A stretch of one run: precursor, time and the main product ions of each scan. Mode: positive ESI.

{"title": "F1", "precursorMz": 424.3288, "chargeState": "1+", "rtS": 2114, "peaks": {"424.326": 42,"409.305": 40,"368.266": 100,"353.243": 38,"312.204": 30,"297.181": 6,"219.171": 55,"206.164": 48,"203.140": 9,"191.140": 15}}

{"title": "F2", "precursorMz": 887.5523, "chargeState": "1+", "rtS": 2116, "peaks": {"869.768": 82,"868.787": 42,"831.377": 38,"740.536": 28,"669.354": 57,"668.377": 48,"627.644": 100,"626.556": 26,"605.525": 46,"282.984": 42}}

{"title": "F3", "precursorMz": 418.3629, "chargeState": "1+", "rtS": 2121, "peaks": {"401.390": 100,"400.303": 23,"383.279": 4,"382.321": 6,"362.157": 4,"360.222": 6,"359.214": 4,"345.305": 15,"344.364": 7,"333.042": 4}}

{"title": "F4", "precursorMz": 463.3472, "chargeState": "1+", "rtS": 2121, "peaks": {"406.244": 15,"327.192": 100,"263.074": 13,"224.975": 44,"222.995": 11,"207.968": 14,"155.115": 13,"128.953": 15,"102.069": 12}}

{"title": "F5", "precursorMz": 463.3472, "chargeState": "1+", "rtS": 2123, "peaks": {"446.245": 100,"445.451": 96,"427.412": 7,"407.325": 14,"405.333": 18,"403.322": 21,"370.881": 13,"353.076": 7,"329.283": 7,"327.221": 29}}

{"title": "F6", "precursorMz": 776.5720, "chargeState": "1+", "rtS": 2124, "peaks": {"776.569": 48,"759.524": 13,"758.562": 34,"741.565": 8,"733.697": 5,"716.701": 11,"653.700": 5,"652.798": 6,"591.595": 38,"184.010": 100}}

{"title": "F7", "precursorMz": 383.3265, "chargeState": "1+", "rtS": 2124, "peaks": {"383.326": 100,"365.315": 12,"189.125": 7,"175.109": 13,"157.099": 4,"135.115": 4,"123.115": 3,"121.063": 3,"109.100": 5,"95.084": 7}}

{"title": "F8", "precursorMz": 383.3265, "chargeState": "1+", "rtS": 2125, "peaks": {"365.303": 100,"355.355": 12,"309.269": 6,"271.137": 17,"257.196": 9,"253.179": 9,"247.281": 9,"245.212": 6,"225.050": 7,"189.087": 11}}

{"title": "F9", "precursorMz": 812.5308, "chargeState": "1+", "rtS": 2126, "peaks": {"756.483": 18,"754.627": 9,"753.589": 32,"752.443": 10,"738.599": 9,"725.519": 65,"714.745": 57,"627.613": 68,"605.597": 76,"207.960": 100}}

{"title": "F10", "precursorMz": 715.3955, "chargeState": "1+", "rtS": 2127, "peaks": {"715.395": 86,"659.332": 27,"603.271": 100,"547.209": 17}}

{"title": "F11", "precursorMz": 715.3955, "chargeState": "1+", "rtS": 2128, "peaks": {"715.386": 44,"660.060": 5,"659.323": 100,"603.276": 11}}

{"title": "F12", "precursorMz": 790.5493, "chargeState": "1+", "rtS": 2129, "peaks": {"773.641": 17,"772.647": 20,"747.727": 9,"731.608": 15,"730.419": 8,"605.595": 100,"591.541": 8,"409.103": 4,"352.832": 5,"184.126": 5}}

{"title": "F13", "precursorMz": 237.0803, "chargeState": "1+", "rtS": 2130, "peaks": {"195.033": 82,"152.987": 3,"134.977": 10,"116.967": 100}}

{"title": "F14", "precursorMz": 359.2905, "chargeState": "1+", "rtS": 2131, "peaks": {"328.847": 15,"318.852": 72,"269.962": 16,"239.233": 24,"137.131": 17,"123.115": 40,"109.100": 68,"105.069": 34,"97.100": 27,"95.084": 100}}

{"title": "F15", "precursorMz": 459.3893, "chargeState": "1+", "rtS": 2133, "peaks": {"442.352": 55,"441.260": 67,"415.251": 11,"403.183": 100,"400.688": 10,"399.219": 30,"395.381": 10,"385.287": 11,"371.255": 13,"339.158": 16}}

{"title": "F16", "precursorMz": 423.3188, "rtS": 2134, "peaks": {"414.738": 57,"406.245": 28,"405.270": 100,"387.372": 14,"377.269": 8,"367.308": 8,"365.199": 13,"363.323": 25,"349.390": 8,"311.230": 12}}

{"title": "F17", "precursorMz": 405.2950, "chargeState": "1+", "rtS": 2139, "peaks": {"387.260": 45,"293.155": 30,"289.113": 43,"279.197": 24,"275.151": 86,"261.148": 100,"247.194": 49,"149.073": 31,"141.182": 26,"127.127": 45}}

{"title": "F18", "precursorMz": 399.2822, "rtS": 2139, "peaks": {"399.283": 100,"381.311": 10,"299.158": 14,"199.070": 48,"143.008": 6,"129.053": 11,"111.043": 17,"101.095": 5,"101.059": 6,"98.983": 3}}

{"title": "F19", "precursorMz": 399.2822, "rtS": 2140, "peaks": {"381.359": 25,"339.270": 7,"299.112": 100,"273.222": 7,"255.123": 35,"199.003": 15,"129.092": 4}}

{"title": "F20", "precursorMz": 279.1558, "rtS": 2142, "peaks": {"261.195": 72,"251.048": 12,"237.081": 9,"235.184": 18,"233.176": 5,"220.984": 10,"219.996": 5,"205.049": 100,"167.087": 23,"148.942": 29}}

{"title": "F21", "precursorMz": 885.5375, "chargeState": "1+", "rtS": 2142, "peaks": {"798.501": 8,"771.450": 4,"625.510": 7,"341.300": 17,"341.241": 12,"285.217": 10,"283.015": 17,"267.207": 5,"185.074": 10,"184.071": 100}}

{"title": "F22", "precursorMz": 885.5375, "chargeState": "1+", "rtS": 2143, "peaks": {"867.607": 10,"829.478": 4,"825.426": 3,"800.694": 7,"799.911": 3,"798.825": 7,"625.595": 100,"341.270": 8,"267.246": 5}}

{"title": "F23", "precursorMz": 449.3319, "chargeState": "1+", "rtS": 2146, "peaks": {"433.051": 16,"432.233": 36,"431.275": 100,"426.263": 13,"403.282": 11,"393.187": 15,"391.355": 14,"389.101": 18,"373.737": 11,"363.937": 22}}

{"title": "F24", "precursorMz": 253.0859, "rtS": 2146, "peaks": {"239.916": 14,"229.921": 61,"211.028": 12,"195.033": 32,"193.000": 15,"168.982": 100,"150.954": 14,"132.961": 19,"116.966": 32,"108.925": 39}}

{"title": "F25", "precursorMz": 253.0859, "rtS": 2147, "peaks": {"235.112": 91,"217.133": 25,"210.999": 72,"207.204": 11,"194.973": 100,"193.026": 37,"183.222": 6,"177.078": 8,"169.078": 8,"59.069": 31}}

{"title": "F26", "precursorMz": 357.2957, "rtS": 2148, "peaks": {"326.849": 25,"316.854": 100,"288.003": 5,"287.003": 47,"286.007": 7,"285.006": 10,"268.992": 7,"267.964": 38,"227.921": 6,"115.037": 29}}

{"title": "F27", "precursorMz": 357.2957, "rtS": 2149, "peaks": {"349.059": 5,"340.286": 5,"339.319": 17,"283.243": 4,"268.941": 8,"245.145": 100,"227.181": 23,"133.052": 21,"115.066": 28,"113.094": 10}}

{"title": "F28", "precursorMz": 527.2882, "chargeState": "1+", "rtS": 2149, "peaks": {"395.211": 69,"339.150": 41,"289.098": 56,"259.088": 45,"175.112": 59,"161.061": 100,"145.066": 33,"143.050": 54,"123.046": 95,"105.035": 41}}

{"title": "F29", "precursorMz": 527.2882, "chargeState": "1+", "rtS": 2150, "peaks": {"518.353": 8,"509.454": 14,"495.286": 29,"439.209": 10,"413.208": 17,"395.241": 39,"357.206": 10,"321.090": 95,"289.059": 100,"259.047": 9}}

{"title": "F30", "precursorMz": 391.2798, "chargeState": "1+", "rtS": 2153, "peaks": {"279.078": 100,"261.020": 24,"166.911": 18,"148.972": 88,"113.051": 27}}

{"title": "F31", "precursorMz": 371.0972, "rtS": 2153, "peaks": {"355.065": 40,"353.041": 4,"329.003": 11,"310.993": 9,"285.006": 34,"268.946": 7,"266.996": 6,"195.033": 100,"129.053": 3,"116.967": 13}}

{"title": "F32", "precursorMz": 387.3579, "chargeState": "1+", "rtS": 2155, "peaks": {"369.310": 100,"301.278": 12,"287.247": 37,"275.162": 13,"261.284": 10,"259.246": 13,"247.182": 10,"233.137": 22,"219.233": 16,"193.113": 9}}

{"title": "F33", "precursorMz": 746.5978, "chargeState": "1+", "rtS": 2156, "peaks": {"729.598": 12,"728.593": 13,"703.578": 5,"688.626": 5,"686.573": 4,"661.075": 4,"605.554": 25,"547.261": 6,"339.316": 5,"183.949": 100}}

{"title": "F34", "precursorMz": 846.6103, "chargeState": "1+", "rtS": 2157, "peaks": {"829.322": 6,"828.530": 27,"817.158": 6,"810.771": 8,"787.653": 16,"786.530": 8,"759.665": 17,"661.682": 100,"628.465": 9,"510.371": 8}}

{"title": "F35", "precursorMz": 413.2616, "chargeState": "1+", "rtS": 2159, "peaks": {"396.207": 30,"395.300": 70,"353.338": 11,"339.349": 12,"313.212": 24,"301.208": 100,"287.252": 25,"273.188": 22,"269.189": 79,"255.194": 63}}

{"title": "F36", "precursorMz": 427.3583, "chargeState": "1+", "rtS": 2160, "peaks": {"269.208": 8,"147.063": 6,"129.053": 77,"111.043": 100,"101.058": 55}}

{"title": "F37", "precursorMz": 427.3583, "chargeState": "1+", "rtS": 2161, "peaks": {"409.351": 7,"287.207": 24,"269.170": 100,"141.186": 4,"128.974": 13,"111.050": 5}}

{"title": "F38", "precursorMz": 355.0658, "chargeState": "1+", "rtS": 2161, "peaks": {"355.065": 97,"285.006": 100,"268.974": 6,"266.995": 17,"103.074": 8}}

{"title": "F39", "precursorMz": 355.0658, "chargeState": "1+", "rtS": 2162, "peaks": {"338.273": 15,"337.315": 27,"336.683": 20,"299.300": 9,"295.091": 10,"266.906": 100,"255.182": 12,"176.083": 7,"175.078": 13,"103.085": 15}}

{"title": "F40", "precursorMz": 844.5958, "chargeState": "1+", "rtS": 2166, "peaks": {"826.729": 26,"808.730": 3,"800.932": 3,"785.599": 20,"759.687": 6,"757.548": 4,"659.601": 100,"606.629": 3,"520.610": 3,"184.009": 13}}

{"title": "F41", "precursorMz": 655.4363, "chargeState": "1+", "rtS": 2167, "peaks": {"639.496": 31,"638.446": 90,"637.646": 70,"635.087": 17,"620.272": 20,"599.293": 100,"595.302": 28,"557.381": 18,"483.171": 22,"312.151": 19}}

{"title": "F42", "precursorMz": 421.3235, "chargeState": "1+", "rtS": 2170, "peaks": {"404.190": 33,"403.365": 100,"394.894": 9,"365.340": 15,"363.251": 8,"361.138": 18,"343.975": 8,"277.246": 11,"239.069": 9,"154.950": 38}}

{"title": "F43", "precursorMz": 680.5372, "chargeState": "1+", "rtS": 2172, "peaks": {"663.422": 21,"662.509": 6,"645.753": 5,"518.454": 44,"502.556": 7,"500.474": 100,"488.552": 9,"482.504": 9,"262.207": 77,"256.217": 5}}

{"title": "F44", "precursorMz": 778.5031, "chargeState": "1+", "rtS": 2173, "peaks": {"760.546": 55,"735.473": 50,"720.499": 36,"719.483": 61,"718.636": 65,"655.210": 46,"638.440": 31,"637.738": 60,"496.409": 33,"184.060": 100}}

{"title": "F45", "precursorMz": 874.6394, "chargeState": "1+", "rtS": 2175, "peaks": {"874.647": 10,"866.036": 17,"865.141": 44,"856.563": 22,"838.345": 6,"789.430": 15,"787.548": 16,"754.449": 7,"689.688": 100,"590.236": 11}}

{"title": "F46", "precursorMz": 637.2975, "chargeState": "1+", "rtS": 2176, "peaks": {"637.297": 14,"581.235": 100,"525.172": 42,"469.112": 5,"393.081": 16,"337.019": 7,"184.071": 14}}

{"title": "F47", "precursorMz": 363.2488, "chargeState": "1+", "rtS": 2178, "peaks": {"332.840": 9,"322.848": 53,"271.960": 16,"251.044": 12,"231.919": 10,"149.021": 100,"148.973": 7,"133.084": 9,"123.116": 9,"95.084": 15}}

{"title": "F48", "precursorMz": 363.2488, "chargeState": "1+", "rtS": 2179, "peaks": {"346.203": 5,"345.176": 20,"327.253": 5,"317.254": 3,"303.015": 8,"265.099": 20,"247.029": 100,"149.023": 10,"99.063": 22}}

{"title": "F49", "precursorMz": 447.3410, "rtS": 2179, "peaks": {"417.781": 12,"407.784": 100,"391.103": 10,"358.893": 56,"356.896": 14,"318.853": 23,"179.033": 15,"177.834": 9,"164.918": 8,"149.021": 41}}

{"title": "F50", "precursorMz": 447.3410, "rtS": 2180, "peaks": {"431.130": 100,"430.266": 41,"429.243": 56,"389.380": 9,"313.319": 15,"307.192": 26,"293.046": 9,"289.125": 71,"141.057": 54,"99.103": 13}}

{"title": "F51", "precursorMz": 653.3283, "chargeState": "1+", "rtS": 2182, "peaks": {"447.163": 29,"391.102": 28,"383.193": 24,"353.183": 41,"245.090": 54,"241.059": 42,"211.049": 23,"189.028": 56,"147.019": 22,"117.008": 100}}

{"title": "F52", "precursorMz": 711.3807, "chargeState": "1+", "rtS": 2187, "peaks": {"694.540": 24,"693.351": 44,"665.316": 8,"653.272": 100,"651.390": 18,"637.611": 10,"626.171": 9,"623.862": 8,"613.583": 25,"591.705": 16}}

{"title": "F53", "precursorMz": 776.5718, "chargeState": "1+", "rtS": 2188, "peaks": {"759.734": 12,"758.305": 47,"717.525": 17,"716.364": 10,"691.443": 14,"678.643": 23,"591.621": 97,"486.815": 10,"185.074": 13,"184.044": 100}}

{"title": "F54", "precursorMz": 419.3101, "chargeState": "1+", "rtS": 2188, "peaks": {"419.308": 21,"374.078": 7,"268.771": 7,"244.755": 6,"163.111": 7,"149.021": 100,"117.068": 22,"115.952": 6,"109.099": 7,"90.080": 6}}

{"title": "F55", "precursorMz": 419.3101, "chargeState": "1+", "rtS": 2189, "peaks": {"402.322": 18,"401.217": 24,"359.272": 9,"297.257": 6,"293.085": 46,"275.089": 100,"265.281": 6,"148.975": 16,"127.148": 49,"85.089": 6}}

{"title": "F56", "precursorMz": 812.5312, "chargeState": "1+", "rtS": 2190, "peaks": {"753.568": 30,"727.440": 8,"725.498": 78,"714.658": 42,"645.590": 10,"627.586": 63,"605.600": 100,"594.395": 16,"207.934": 66,"184.088": 7}}

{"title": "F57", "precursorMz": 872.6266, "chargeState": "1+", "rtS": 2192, "peaks": {"855.622": 18,"854.629": 14,"813.654": 4,"787.833": 5,"786.665": 8,"785.565": 26,"754.438": 3,"687.743": 100,"611.342": 3,"590.095": 4}}

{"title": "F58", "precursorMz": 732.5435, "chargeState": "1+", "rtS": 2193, "peaks": {"723.945": 4,"715.567": 11,"714.594": 16,"697.586": 4,"689.086": 4,"674.319": 4,"647.193": 4,"591.549": 12,"547.418": 8,"184.097": 100}}

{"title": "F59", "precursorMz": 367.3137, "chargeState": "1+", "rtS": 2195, "peaks": {"350.170": 8,"349.315": 46,"340.070": 38,"331.278": 11,"308.992": 100,"307.244": 7,"283.229": 4,"265.198": 4,"233.124": 7,"175.161": 6}}

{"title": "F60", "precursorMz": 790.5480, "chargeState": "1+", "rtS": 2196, "peaks": {"772.756": 14,"764.629": 6,"748.464": 6,"731.649": 25,"606.589": 8,"605.724": 100,"591.340": 7,"461.769": 8,"446.368": 9,"184.099": 6}}

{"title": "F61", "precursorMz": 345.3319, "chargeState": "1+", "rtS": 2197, "peaks": {"328.304": 9,"327.325": 100,"309.374": 4,"287.051": 5,"285.226": 4,"271.232": 3,"253.298": 8,"177.181": 4,"93.057": 88}}

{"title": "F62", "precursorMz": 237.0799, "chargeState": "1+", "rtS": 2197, "peaks": {"237.080": 7,"195.033": 100,"134.977": 10,"116.967": 78}}

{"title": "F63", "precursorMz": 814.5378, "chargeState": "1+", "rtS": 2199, "peaks": {"797.622": 43,"796.711": 100,"755.472": 64,"727.567": 77,"718.345": 28,"716.755": 55,"629.593": 94,"607.656": 43,"208.076": 24,"184.032": 86}}

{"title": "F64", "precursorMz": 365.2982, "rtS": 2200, "peaks": {"348.258": 8,"347.232": 100,"337.356": 11,"323.139": 9,"319.189": 6,"309.220": 8,"305.141": 22,"249.168": 7,"221.255": 5,"137.082": 5}}

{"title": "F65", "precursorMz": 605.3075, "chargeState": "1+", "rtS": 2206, "peaks": {"399.109": 100,"337.174": 19,"335.190": 11,"315.134": 3,"281.183": 4,"279.099": 9,"269.103": 12,"225.017": 16,"213.080": 3,"161.130": 5}}

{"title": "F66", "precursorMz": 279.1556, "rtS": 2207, "peaks": {"262.119": 9,"261.128": 34,"251.243": 14,"249.051": 5,"235.116": 7,"223.086": 11,"205.049": 100,"191.246": 7,"167.041": 30,"149.001": 32}}

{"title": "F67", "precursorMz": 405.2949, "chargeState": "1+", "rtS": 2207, "peaks": {"387.251": 26,"373.233": 6,"365.893": 8,"229.919": 6,"201.165": 6,"187.040": 13,"149.021": 100,"141.089": 12,"109.099": 6,"109.063": 7}}

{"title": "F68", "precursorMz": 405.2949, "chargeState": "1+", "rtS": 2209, "peaks": {"387.234": 100,"373.316": 16,"345.294": 28,"293.162": 16,"289.160": 19,"275.011": 31,"261.165": 30,"247.157": 19,"149.032": 18,"113.102": 13}}

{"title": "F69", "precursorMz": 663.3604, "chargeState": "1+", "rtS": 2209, "peaks": {"607.380": 5,"605.306": 100,"551.322": 17,"527.293": 7,"495.259": 27,"439.194": 3,"399.143": 5,"185.074": 13,"184.071": 94}}

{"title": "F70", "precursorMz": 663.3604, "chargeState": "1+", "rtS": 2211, "peaks": {"645.604": 6,"607.569": 31,"606.703": 5,"605.359": 100,"551.389": 5,"527.322": 3,"183.976": 6}}

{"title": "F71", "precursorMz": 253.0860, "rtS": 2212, "peaks": {"239.916": 11,"229.920": 49,"211.027": 13,"195.033": 38,"193.000": 21,"168.982": 100,"150.954": 16,"132.961": 13,"116.966": 31,"108.925": 45}}

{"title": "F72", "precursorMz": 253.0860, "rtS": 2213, "peaks": {"235.170": 86,"217.127": 14,"210.974": 89,"207.235": 9,"194.986": 100,"192.931": 30,"176.961": 7,"168.966": 7,"155.117": 5,"153.146": 5}}

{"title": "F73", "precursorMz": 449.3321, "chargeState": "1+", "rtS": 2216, "peaks": {"433.157": 35,"432.320": 32,"431.382": 100,"421.757": 9,"417.330": 11,"393.171": 63,"391.077": 17,"389.334": 58,"371.236": 13,"109.118": 11}}

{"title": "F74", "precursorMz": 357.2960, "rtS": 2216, "peaks": {"326.849": 25,"316.854": 100,"288.003": 8,"287.003": 96,"286.006": 16,"285.005": 22,"268.993": 14,"267.964": 36,"227.923": 7,"115.037": 32}}

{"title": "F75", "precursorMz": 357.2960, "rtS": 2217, "peaks": {"340.235": 5,"339.209": 19,"268.981": 15,"266.970": 3,"245.097": 100,"227.059": 20,"132.983": 13,"114.937": 30,"113.129": 11}}

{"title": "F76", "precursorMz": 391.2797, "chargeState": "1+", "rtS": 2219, "peaks": {"279.041": 100,"260.986": 26,"166.954": 16,"148.892": 85,"113.038": 28,"71.080": 7}}

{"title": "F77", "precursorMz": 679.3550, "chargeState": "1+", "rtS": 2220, "peaks": {"670.974": 9,"662.447": 100,"661.341": 96,"637.929": 11,"621.359": 68,"619.444": 15,"618.313": 11,"606.285": 9,"594.169": 13,"559.271": 13}}

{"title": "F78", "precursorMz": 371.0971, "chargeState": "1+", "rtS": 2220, "peaks": {"355.065": 43,"310.993": 7,"299.057": 4,"285.006": 71,"281.047": 4,"268.946": 8,"266.995": 12,"195.033": 100,"149.043": 4,"116.967": 22}}

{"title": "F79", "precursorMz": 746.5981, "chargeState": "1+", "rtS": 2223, "peaks": {"729.424": 7,"728.565": 10,"688.839": 3,"687.637": 3,"605.664": 27,"547.446": 6,"339.309": 3,"184.958": 4,"183.997": 100}}

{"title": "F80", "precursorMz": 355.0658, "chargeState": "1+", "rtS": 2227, "peaks": {"338.151": 7,"337.164": 18,"336.397": 7,"299.218": 6,"285.020": 11,"267.928": 8,"266.939": 100,"255.144": 6,"175.153": 12,"103.093": 9}}

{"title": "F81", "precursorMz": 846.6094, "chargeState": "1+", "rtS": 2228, "peaks": {"796.712": 9,"787.482": 11,"757.784": 8,"735.528": 7,"663.489": 20,"462.401": 8,"228.814": 8,"220.774": 7,"184.071": 100,"110.047": 8}}

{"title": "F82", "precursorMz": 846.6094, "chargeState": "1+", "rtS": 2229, "peaks": {"828.754": 29,"790.345": 8,"787.663": 45,"786.547": 8,"761.535": 7,"759.702": 10,"748.720": 9,"661.699": 100,"564.352": 7,"562.338": 7}}

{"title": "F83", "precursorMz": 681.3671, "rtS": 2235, "peaks": {"621.301": 100,"377.089": 4,"263.251": 6,"262.250": 15,"184.071": 19}}

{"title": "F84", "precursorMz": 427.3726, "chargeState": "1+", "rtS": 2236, "peaks": {"269.207": 4,"147.064": 5,"129.053": 56,"111.043": 100,"101.059": 47}}

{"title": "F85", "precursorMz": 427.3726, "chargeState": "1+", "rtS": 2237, "peaks": {"410.336": 4,"409.258": 8,"287.179": 29,"269.159": 100,"128.975": 14}}

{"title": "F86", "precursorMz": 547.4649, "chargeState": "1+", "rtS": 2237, "peaks": {"547.464": 100,"237.218": 18,"149.130": 19,"135.115": 40,"123.115": 21,"121.099": 49,"109.100": 30,"107.084": 13,"97.100": 24,"95.084": 44}}

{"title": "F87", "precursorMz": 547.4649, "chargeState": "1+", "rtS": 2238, "peaks": {"547.464": 100,"530.470": 45,"529.442": 58,"512.337": 8,"489.452": 7,"462.008": 7,"321.345": 11,"265.325": 12,"237.224": 22,"209.145": 8}}

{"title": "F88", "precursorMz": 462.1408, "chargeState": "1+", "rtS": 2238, "peaks": {"359.022": 100,"341.017": 59,"253.013": 31,"223.973": 64,"164.918": 35,"116.889": 34,"116.049": 34,"95.086": 33}}

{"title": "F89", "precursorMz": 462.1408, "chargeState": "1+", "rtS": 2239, "peaks": {"453.199": 4,"445.098": 100,"444.390": 15,"443.656": 4,"404.286": 4,"377.175": 4}}

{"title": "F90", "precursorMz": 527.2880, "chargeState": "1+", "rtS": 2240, "peaks": {"527.287": 20,"395.211": 66,"321.124": 35,"289.098": 100,"259.088": 35,"175.112": 34,"175.076": 21,"161.061": 67,"143.050": 23,"123.046": 41}}

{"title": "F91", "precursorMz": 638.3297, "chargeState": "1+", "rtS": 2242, "peaks": {"621.301": 17,"582.237": 100,"581.233": 14,"526.175": 32,"525.174": 12,"394.084": 8,"393.081": 7,"339.321": 5,"337.018": 5,"184.069": 3}}

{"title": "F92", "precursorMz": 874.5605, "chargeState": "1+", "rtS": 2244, "peaks": {"856.597": 16,"830.812": 9,"815.591": 8,"793.887": 8,"789.529": 36,"788.443": 6,"787.579": 27,"689.628": 100,"688.539": 6,"590.242": 8}}

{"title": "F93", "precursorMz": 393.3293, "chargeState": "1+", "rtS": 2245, "peaks": {"375.251": 100,"357.334": 17,"333.167": 15,"281.179": 77,"280.091": 39,"167.992": 12,"151.050": 21,"150.088": 29,"149.044": 27,"113.095": 37}}

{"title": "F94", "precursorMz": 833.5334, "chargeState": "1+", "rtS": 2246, "peaks": {"746.468": 41,"694.530": 5,"684.193": 4,"628.835": 4,"519.428": 4,"287.975": 4,"219.170": 10,"184.070": 100,"138.994": 4,"109.099": 4}}

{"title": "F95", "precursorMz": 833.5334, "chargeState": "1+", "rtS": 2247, "peaks": {"815.692": 22,"774.794": 10,"773.934": 12,"747.490": 13,"746.528": 100,"704.513": 12,"648.722": 17,"573.459": 10,"479.254": 10,"184.165": 10}}

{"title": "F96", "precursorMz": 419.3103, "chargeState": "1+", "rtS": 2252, "peaks": {"402.298": 7,"401.285": 9,"361.133": 3,"293.123": 78,"279.126": 6,"275.055": 100,"167.053": 6,"148.961": 10,"127.029": 60,"85.083": 12}}

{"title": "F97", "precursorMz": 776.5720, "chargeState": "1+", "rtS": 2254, "peaks": {"759.530": 18,"758.621": 66,"733.584": 6,"720.407": 14,"608.277": 6,"591.601": 46,"588.453": 6,"289.286": 5,"213.013": 7,"184.018": 100}}

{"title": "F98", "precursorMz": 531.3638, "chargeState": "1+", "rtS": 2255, "peaks": {"514.483": 20,"513.456": 100,"496.413": 27,"488.361": 49,"487.467": 19,"473.193": 30,"472.145": 21,"471.331": 27,"446.010": 22,"435.164": 15}}

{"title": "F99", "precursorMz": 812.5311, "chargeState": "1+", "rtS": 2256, "peaks": {"795.567": 7,"794.455": 16,"790.250": 11,"756.432": 9,"753.413": 35,"725.559": 100,"714.658": 33,"627.577": 56,"605.503": 91,"207.886": 86}}

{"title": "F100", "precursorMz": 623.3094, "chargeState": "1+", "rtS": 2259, "peaks": {"623.308": 100,"435.154": 12,"434.151": 11,"433.148": 4,"379.093": 1,"378.089": 2,"296.108": 1,"244.994": 1,"148.118": 1,"147.115": 2}}

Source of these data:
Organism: Homo sapiens
Mass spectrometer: LTQ Orbitrap Velos
Preparation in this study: MPLEx chloroform/methanol extraction of cell monolayers; lipid (organic) phase analysed by LC-MS/MS on an LTQ Orbitrap Velos, positive mode, C18 (HSST3) column.
Material: cultured lung cells, lipid extract
Extract: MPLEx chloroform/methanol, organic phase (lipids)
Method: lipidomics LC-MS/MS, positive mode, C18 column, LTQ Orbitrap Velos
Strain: Calu-3
Time: 24 h
Treatment: mock infection
Study: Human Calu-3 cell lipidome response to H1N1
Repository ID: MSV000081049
